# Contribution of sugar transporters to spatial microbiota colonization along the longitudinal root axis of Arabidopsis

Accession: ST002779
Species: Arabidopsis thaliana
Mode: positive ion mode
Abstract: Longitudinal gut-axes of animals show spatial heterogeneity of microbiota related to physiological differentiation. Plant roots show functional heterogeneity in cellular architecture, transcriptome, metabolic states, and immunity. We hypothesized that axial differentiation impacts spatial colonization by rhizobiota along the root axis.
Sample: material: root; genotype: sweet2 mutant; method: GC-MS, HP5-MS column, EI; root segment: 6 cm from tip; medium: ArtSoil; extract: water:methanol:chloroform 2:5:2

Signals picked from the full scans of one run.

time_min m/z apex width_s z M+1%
20.98 451.1 6.8e3 2 - -
20.98 156.0 4.4e3 2 - -
20.98 373.0 3.8e3 2 - -
20.98 467.1 3.5e3 1 1 46
20.98 452.1 3.4e3 2 - -
20.98 529.1 3.4e3 1 1 56
20.98 389.0 3.2e3 2 - -
20.98 453.0 2.1e3 1 1 38
20.98 374.0 1.9e3 1 - -
20.98 390.0 1.6e3 2 - -
20.98 315.0 1.5e3 2 - -
20.99 218.0 3.2e3 3 - -
20.99 156.9 1.8e3 3 - -
20.99 313.0 1.4e3 3 - -
21.00 361.1 3.6e3 2 1 34
21.04 197.0 7.5e3 2 1 21
21.04 259.0 1.5e3 2 - -
21.10 221.0 5.5e3 2 - -
21.10 222.0 1.7e3 2 - -
21.10 295.1 2.6e3 2 - -
21.10 369.0 1.9e3 2 1 33
21.11 70.0 3.6e3 2 - -
21.11 185.0 1.9e3 2 1 21
21.11 201.1 1.2e4 1 1 16
21.11 341.2 8.9e3 2 1 26
21.11 83.1 7.3e3 2 - -
21.11 117.0 7.0e3 2 1 16
21.11 129.0 6.8e3 2 - -
21.11 71.1 6.2e3 2 - -
21.11 247.1 5.7e3 2 1 23
21.11 145.0 5.2e3 2 - -
21.11 98.1 5.0e3 2 - -
21.11 95.0 4.9e3 2 - -
21.11 85.1 4.8e3 2 - -
21.11 159.0 3.7e3 2 1 17
21.11 112.1 3.7e3 2 - -
21.11 143.0 3.7e3 2 1 15
21.11 156.1 3.5e3 2 - -
21.11 139.1 3.3e3 2 - -
21.11 82.0 2.9e3 3 - -
